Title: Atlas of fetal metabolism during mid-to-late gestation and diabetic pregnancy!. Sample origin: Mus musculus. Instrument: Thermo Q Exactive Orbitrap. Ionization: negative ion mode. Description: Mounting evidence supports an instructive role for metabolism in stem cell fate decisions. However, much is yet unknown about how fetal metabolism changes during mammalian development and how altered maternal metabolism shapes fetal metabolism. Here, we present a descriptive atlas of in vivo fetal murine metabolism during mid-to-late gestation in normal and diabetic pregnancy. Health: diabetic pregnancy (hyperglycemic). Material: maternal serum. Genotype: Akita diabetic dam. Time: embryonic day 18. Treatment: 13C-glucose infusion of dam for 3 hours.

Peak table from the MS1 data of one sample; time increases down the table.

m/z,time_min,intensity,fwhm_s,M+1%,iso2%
218.044,4.99,3.3e4,25,-,-
229.006,4.99,2.6e4,15,-,-
225.063,5.04,3.1e5,21,12,-
320.160,5.04,2.7e5,18,19,-
414.168,5.04,2.0e5,15,20,-
206.044,5.04,1.5e5,24,17,-
288.059,5.04,1.4e5,15,-,-
317.099,5.04,1.2e5,28,-,-
216.097,5.04,1.2e5,21,-,-
203.066,5.04,1.1e5,24,-,-
279.093,5.04,6.9e4,15,-,-
253.030,5.04,5.1e4,31,-,-
203.003,5.04,4.5e4,21,-,-
231.022,5.04,4.4e4,15,-,-
137.023,5.04,4.2e4,37,-,-
265.056,5.04,4.1e4,15,-,-
127.050,5.04,3.6e4,34,-,-
82.028,5.04,2.9e4,18,-,-
146.063,5.04,2.6e4,15,-,-
257.065,5.04,2.4e4,18,-,-
139.005,5.04,2.4e4,28,-,-
336.897,5.04,2.4e4,35,-,-
260.113,5.04,2.1e4,25,-,-
282.279,5.04,1.8e4,37,-,-
254.014,5.09,4.7e5,15,13,-
236.003,5.09,1.6e5,37,-,-
429.152,5.09,1.2e5,15,-,-
284.061,5.09,1.1e5,15,-,-
407.170,5.09,9.4e4,12,-,-
283.077,5.09,8.0e4,12,-,-
140.985,5.09,7.7e4,31,-,-
145.060,5.09,5.5e4,31,-,-
372.969,5.09,5.5e4,12,-,-
230.102,5.09,5.3e4,28,-,-
203.091,5.09,5.0e4,21,-,-
203.089,5.09,4.2e4,21,-,-
241.037,5.09,4.0e4,15,-,-
182.011,5.09,3.8e4,21,-,-
284.143,5.09,3.3e4,28,-,-
182.055,5.09,3.1e4,12,-,-
176.001,5.09,2.6e4,15,-,-
293.996,5.09,2.5e4,12,-,-
329.101,5.09,2.2e4,18,-,-
373.001,5.14,3.6e5,12,-,-
224.075,5.14,2.0e5,30,27,-
387.116,5.14,1.8e5,12,-,-
313.070,5.14,1.5e5,12,-,-
298.955,5.14,1.3e5,12,-,-
130.049,5.14,1.2e5,34,-,-
142.990,5.14,1.1e5,18,-,-
284.014,5.14,9.3e4,12,-,-
116.049,5.14,5.7e4,21,-,-
186.075,5.14,4.7e4,37,-,-
316.115,5.14,4.4e4,37,-,-
305.069,5.14,3.8e4,28,-,-
204.078,5.14,3.4e4,18,-,-
142.064,5.14,3.2e4,15,-,-
260.160,5.14,2.8e4,12,-,-
114.018,5.14,2.0e4,28,-,-
271.081,5.14,2.0e4,15,-,-
126.903,5.20,4.2e5,22,-,-
222.068,5.20,3.1e5,25,-,-
344.073,5.20,2.7e5,15,-,-
199.064,5.20,2.5e5,12,-,-
223.072,5.20,2.2e5,25,-,-
80.973,5.20,1.7e5,12,-,-
347.016,5.20,1.6e5,24,-,-
425.108,5.20,1.5e5,15,-,-
421.110,5.20,1.5e5,19,43,-
182.954,5.20,8.7e4,48,-,-
346.080,5.20,6.8e4,12,-,-
346.089,5.20,6.6e4,12,-,-
203.048,5.20,6.2e4,18,-,-
406.089,5.20,5.9e4,12,-,-
154.049,5.20,5.9e4,25,-,-
416.142,5.20,5.9e4,19,-,-
89.001,5.20,5.8e4,25,-,-
403.110,5.20,5.7e4,12,-,-
315.037,5.20,5.6e4,12,-,-
336.078,5.20,4.8e4,24,-,-
337.079,5.20,4.0e4,12,-,-
516.159,5.20,3.7e4,24,-,-
272.971,5.20,3.4e4,12,-,-
166.109,5.20,1.8e4,19,-,-
199.045,5.25,3.4e5,27,-,-
136.039,5.25,2.6e5,28,8,-
389.084,5.25,2.5e5,19,-,-
227.086,5.25,1.5e5,25,-,-
102.018,5.25,1.4e5,33,-,-
315.001,5.25,1.3e5,24,-,-
121.049,5.25,1.0e5,22,-,-
302.014,5.25,7.6e4,39,-,-
716.203,5.25,6.8e4,21,-,-
162.054,5.25,6.2e4,22,-,-
125.989,5.25,5.8e4,22,-,-
422.141,5.25,4.8e4,36,-,-
318.930,5.25,4.6e4,27,-,-
157.060,5.25,4.1e4,30,-,-
132.101,5.25,3.6e4,28,-,-
355.053,5.25,3.0e4,12,-,-
429.008,5.25,2.9e4,15,-,-
427.129,5.25,2.3e4,21,-,-
299.006,5.25,2.2e4,12,-,-
264.087,5.25,1.9e4,24,-,-
259.129,5.30,1.9e5,33,15,-
199.015,5.30,1.8e5,15,-,-
249.006,5.30,1.8e5,27,-,-
403.012,5.30,1.3e5,15,-,-
137.034,5.30,1.3e5,27,-,-
187.059,5.30,1.1e5,30,-,-
115.002,5.30,7.8e4,37,-,-
182.969,5.30,7.3e4,128,-,-
536.126,5.30,5.8e4,18,-,-
124.994,5.30,5.2e4,19,-,-
308.076,5.30,4.6e4,28,-,-
124.952,5.30,4.2e4,24,-,-
326.949,5.30,4.2e4,12,-,-
182.979,5.30,3.9e4,36,-,-
219.076,5.30,3.0e4,36,-,-
437.167,5.30,2.5e4,43,-,-
769.086,5.30,2.5e4,15,-,-
114.054,5.30,1.6e4,37,-,-
199.046,5.35,5.6e5,24,-,-
198.964,5.35,3.8e5,15,-,-
477.057,5.35,2.7e5,24,13,-
399.102,5.35,2.7e5,18,-,-
599.125,5.35,2.5e5,18,18,-
199.049,5.35,2.1e5,27,-,-
199.021,5.35,1.6e5,27,-,-
122.974,5.35,1.3e5,65,-,-
547.060,5.35,1.3e5,21,19,-
398.876,5.35,1.1e5,15,-,-
78.957,5.35,1.1e5,12,-,-
459.047,5.35,1.1e5,21,-,-
422.066,5.35,9.6e4,33,-,-
182.971,5.35,8.9e4,283,-,-
399.116,5.35,8.6e4,15,-,-
373.052,5.35,7.7e4,36,-,-
125.005,5.35,7.6e4,28,-,-
399.132,5.35,7.1e4,21,-,-
182.899,5.35,6.4e4,21,-,-
152.034,5.35,6.0e4,286,-,-
293.113,5.35,5.6e4,30,-,-
93.016,5.35,5.1e4,259,-,-
167.033,5.35,4.9e4,21,-,-
184.986,5.35,4.1e4,235,-,-
124.954,5.35,3.6e4,19,-,-
158.044,5.35,3.5e4,27,-,-
182.944,5.35,3.0e4,36,-,-
137.025,5.35,2.6e4,73,-,-
94.991,5.35,2.5e4,55,-,-
106.979,5.35,2.4e4,12,-,-
135.943,5.35,2.4e4,118,-,-
185.153,5.35,2.1e4,55,-,-
183.101,5.35,1.9e4,21,-,-
758.150,5.35,1.9e4,12,-,-
75.007,5.40,4.1e5,27,-,-
80.973,5.40,2.9e5,21,-,-
406.070,5.40,2.8e5,24,-,-
607.111,5.40,2.1e5,24,21,-
225.033,5.40,1.9e5,33,-,-
203.029,5.40,1.8e5,15,-,-
399.292,5.40,1.6e5,18,-,-
298.962,5.40,1.1e5,24,-,-
190.034,5.40,9.4e4,77,-,-
265.008,5.40,8.8e4,43,-,-
99.771,5.40,8.4e4,24,-,-
606.114,5.40,5.8e4,21,-,-
198.006,5.40,5.4e4,24,-,-
163.082,5.40,5.3e4,24,-,-
277.014,5.40,4.0e4,27,-,-
376.065,5.40,4.0e4,24,-,-
202.118,5.40,3.7e4,21,-,-
837.123,5.40,3.5e4,15,-,-
497.057,5.40,3.1e4,18,-,-
224.081,5.40,2.6e4,121,-,-
158.125,5.40,2.6e4,52,-,-
170.081,5.40,2.5e4,71,-,-
199.028,5.45,5.7e5,30,-,-
410.123,5.45,4.1e5,43,16,-
610.167,5.45,2.1e5,27,24,-
199.018,5.45,2.0e5,18,-,-
503.054,5.45,2.0e5,27,19,-
146.080,5.45,1.7e5,21,-,-
821.151,5.45,1.5e5,21,18,-
99.007,5.45,1.2e5,21,-,-
199.060,5.45,1.2e5,27,-,-
629.093,5.45,1.1e5,27,-,-
199.012,5.45,1.1e5,30,-,-
183.028,5.45,1.0e5,39,-,-
437.036,5.45,9.3e4,33,-,-
637.080,5.45,9.2e4,21,-,-
843.133,5.45,8.2e4,24,-,-
197.080,5.45,7.7e4,30,-,-
425.077,5.45,7.5e4,24,-,-
832.194,5.45,6.9e4,24,-,-
224.036,5.45,6.7e4,30,-,-
371.090,5.45,6.7e4,27,-,-
829.136,5.45,6.6e4,21,-,-
323.019,5.45,6.4e4,24,-,-
297.013,5.45,6.2e4,36,-,-
502.057,5.45,6.2e4,27,-,-
810.211,5.45,5.5e4,18,-,-
184.951,5.45,3.6e4,124,-,-
206.065,5.45,3.5e4,21,-,-
633.173,5.45,3.5e4,74,-,-
200.001,5.45,3.2e4,42,-,-
250.143,5.45,3.1e4,115,-,-
581.031,5.45,3.0e4,30,-,-
223.060,5.45,2.5e4,24,-,-
391.268,5.45,2.4e4,12,-,-
399.052,5.50,2.8e5,24,14,11
363.104,5.50,2.8e5,27,13,-
242.077,5.50,2.7e5,27,12,-
398.988,5.50,1.5e5,21,-,-
643.088,5.50,1.2e5,30,-,-
390.078,5.50,1.2e5,40,-,-
191.087,5.50,6.8e4,18,-,-
398.052,5.50,5.9e4,18,-,-
116.103,5.50,5.4e4,30,-,-
511.040,5.50,4.3e4,30,-,-
163.052,5.50,4.2e4,18,-,-
112.984,5.50,3.2e4,127,-,-
261.005,5.50,2.9e4,21,-,-
628.096,5.50,2.4e4,21,-,-
423.067,5.50,2.4e4,27,-,-
151.014,5.50,2.2e4,18,-,-
114.956,5.50,2.1e4,68,-,-
198.960,5.55,4.1e5,30,-,-
303.010,5.55,2.8e5,43,-,-
187.096,5.55,2.2e5,27,-,-
199.075,5.55,1.9e5,18,-,-
182.934,5.55,1.2e5,21,-,-
190.989,5.55,1.1e5,12,-,-
116.056,5.55,9.0e4,15,-,-
197.038,5.55,7.6e4,27,-,-
632.148,5.55,7.0e4,21,-,-
129.001,5.55,4.9e4,18,-,-
163.036,5.55,4.6e4,24,-,-
397.083,5.55,4.5e4,24,-,-
386.055,5.55,4.5e4,12,-,-
390.978,5.55,3.9e4,24,-,-
102.037,5.55,3.7e4,131,-,-
116.086,5.55,3.2e4,18,-,-
213.048,5.55,3.0e4,15,-,-
433.019,5.55,3.0e4,18,-,-
249.148,5.55,2.7e4,121,-,-
170.100,5.55,2.4e4,63,-,-
107.049,5.55,2.3e4,75,-,-
171.065,5.60,4.8e5,30,9,-
221.018,5.60,4.6e5,43,7,4
194.028,5.60,1.7e5,33,-,-
373.100,5.60,1.6e5,21,21,-
199.113,5.60,1.5e5,15,-,-
391.031,5.60,1.0e5,21,-,-
443.044,5.60,7.5e4,33,-,-
363.072,5.60,7.5e4,21,-,-
369.059,5.60,6.3e4,24,-,-
353.039,5.60,3.5e4,18,-,-
94.991,5.60,3.4e4,50,-,-
152.985,5.60,3.2e4,21,-,-
155.106,5.60,3.2e4,61,-,-
117.066,5.60,2.7e4,30,-,-
659.062,5.60,2.3e4,24,-,-
128.070,5.65,2.3e5,27,-,-
420.126,5.65,1.6e5,30,18,-
99.007,5.65,1.4e5,27,-,-
191.046,5.65,1.1e5,24,-,-
116.083,5.65,1.0e5,18,-,-
379.099,5.65,8.2e4,24,-,-
191.027,5.65,7.8e4,24,-,-
116.074,5.65,6.8e4,15,-,-
116.058,5.65,6.2e4,18,-,-
116.066,5.65,6.1e4,21,-,-
381.080,5.65,5.8e4,24,-,-
127.075,5.65,5.5e4,36,-,-
236.992,5.65,5.1e4,43,-,-
129.033,5.65,5.1e4,24,-,-
429.048,5.65,4.8e4,36,-,-
261.011,5.65,4.6e4,30,-,-
183.031,5.65,4.3e4,12,-,-
191.091,5.65,4.1e4,12,-,-
116.067,5.65,4.1e4,12,-,-
451.090,5.65,4.1e4,15,-,-
413.045,5.65,4.0e4,21,-,-
134.034,5.65,4.0e4,24,-,-
81.044,5.65,4.0e4,18,-,-
129.003,5.65,3.8e4,21,-,-
94.989,5.65,3.1e4,128,-,-
185.042,5.65,3.1e4,27,-,-
441.081,5.65,2.6e4,18,-,-
311.167,5.65,2.6e4,66,-,-
365.120,5.65,2.4e4,15,-,-
329.086,5.65,2.4e4,21,-,-
217.014,5.65,2.2e4,18,-,-
173.055,5.70,5.2e5,30,13,-
351.069,5.70,4.7e5,21,14,-
294.992,5.70,4.6e5,31,7,-
373.001,5.70,4.1e5,37,12,-
152.994,5.70,3.6e5,27,-,-
433.121,5.70,1.7e5,21,26,-
435.087,5.70,1.2e5,21,19,-
293.996,5.70,1.1e5,34,-,-
380.987,5.70,1.1e5,34,-,-
182.991,5.70,1.1e5,21,-,-
116.037,5.70,7.2e4,21,-,-
632.170,5.70,7.0e4,108,-,-
215.054,5.70,6.5e4,34,-,-
343.051,5.70,6.4e4,18,-,-
388.080,5.70,5.9e4,21,-,-
450.978,5.70,5.8e4,31,-,-
465.087,5.70,5.4e4,21,-,-
125.034,5.70,5.1e4,27,-,-
190.987,5.70,4.7e4,21,-,-
277.024,5.70,4.6e4,24,-,-
143.044,5.70,4.2e4,27,-,-
129.013,5.70,3.0e4,25,-,-
184.893,5.70,2.9e4,69,-,-
188.099,5.70,2.6e4,15,-,-
454.148,5.70,2.6e4,15,-,-
197.011,5.70,2.4e4,12,-,-
94.954,5.70,2.4e4,75,-,-
213.000,5.70,2.3e4,21,-,-
171.040,5.70,2.3e4,50,-,-
397.064,5.70,1.8e4,12,-,-
372.969,5.75,2.0e5,25,16,-
480.138,5.75,1.8e5,24,17,-
239.565,5.75,1.4e5,24,23,-
165.075,5.75,1.2e5,30,-,-
233.077,5.75,8.9e4,24,-,-
265.043,5.75,6.4e4,18,-,-
371.972,5.75,5.1e4,25,-,-
250.035,5.75,5.0e4,30,-,-
412.107,5.75,4.2e4,18,-,-
306.057,5.75,3.9e4,15,-,-
181.035,5.75,3.5e4,18,-,-
236.004,5.75,2.9e4,34,-,-
225.063,5.75,2.8e4,12,-,-
325.183,5.75,2.4e4,78,-,-
199.059,5.75,2.3e4,28,-,-
364.983,5.75,2.2e4,22,-,-
227.091,5.75,1.7e4,44,-,-
315.071,5.75,1.6e4,12,-,-
168.076,5.80,2.3e5,25,8,-
254.014,5.80,1.8e5,25,-,-
182.954,5.80,9.4e4,166,-,-
253.092,5.80,9.0e4,22,-,-
190.990,5.80,7.1e4,31,-,-
122.966,5.80,4.1e4,54,-,-
283.077,5.80,3.8e4,34,-,-
296.072,5.80,3.4e4,12,-,-
192.086,5.80,2.7e4,15,-,-
274.111,5.80,2.4e4,19,-,-
267.108,5.80,2.3e4,25,-,-
182.976,5.80,2.0e4,31,-,-
105.934,5.80,1.8e4,47,-,-
151.038,5.80,1.7e4,53,-,-
298.912,5.80,1.5e4,12,-,-
183.028,5.85,1.1e5,22,-,-
171.076,5.85,5.7e4,49,-,-
453.136,5.85,5.0e4,22,-,-
258.920,5.85,3.9e4,57,-,-
185.026,5.85,3.6e4,22,-,-
217.070,5.85,3.5e4,47,-,-
377.084,5.85,3.4e4,25,-,-
95.004,5.85,3.2e4,38,-,-
276.930,5.85,3.0e4,51,-,-
129.057,5.85,3.0e4,36,-,-
105.018,5.90,4.4e5,25,7,-
187.107,5.90,4.0e5,22,8,-
152.001,5.90,1.6e5,28,-,-
217.107,5.90,1.5e5,28,11,-
353.071,5.90,9.3e4,22,-,-
108.028,5.90,4.3e4,22,-,-
114.087,5.90,3.9e4,16,-,-
320.088,5.90,2.4e4,12,-,-
190.950,5.90,2.4e4,12,-,-
114.059,5.90,2.3e4,13,-,-
85.003,5.90,2.0e4,47,-,-
249.006,5.96,2.7e5,25,-,-
402.092,5.96,1.3e5,19,-,-
331.090,5.96,1.3e5,22,-,-
153.026,5.96,9.7e4,28,-,-
342.132,5.96,7.5e4,28,-,-
198.964,5.96,6.6e4,22,-,-
302.054,5.96,3.9e4,22,-,-
261.144,5.96,3.4e4,13,-,-
251.002,5.96,2.6e4,22,-,-
132.065,5.96,2.5e4,44,-,-
120.037,5.96,1.8e4,19,-,-
127.050,5.96,1.6e4,51,-,-
310.128,5.96,1.6e4,32,-,-
177.039,6.01,4.0e5,28,13,10
304.010,6.01,9.5e4,60,-,-
285.080,6.01,5.8e4,22,-,-
242.040,6.01,5.3e4,28,-,-
128.008,6.01,4.9e4,28,-,-
155.000,6.01,4.5e4,25,-,-
281.013,6.01,4.1e4,19,-,-
413.134,6.01,3.9e4,28,-,-
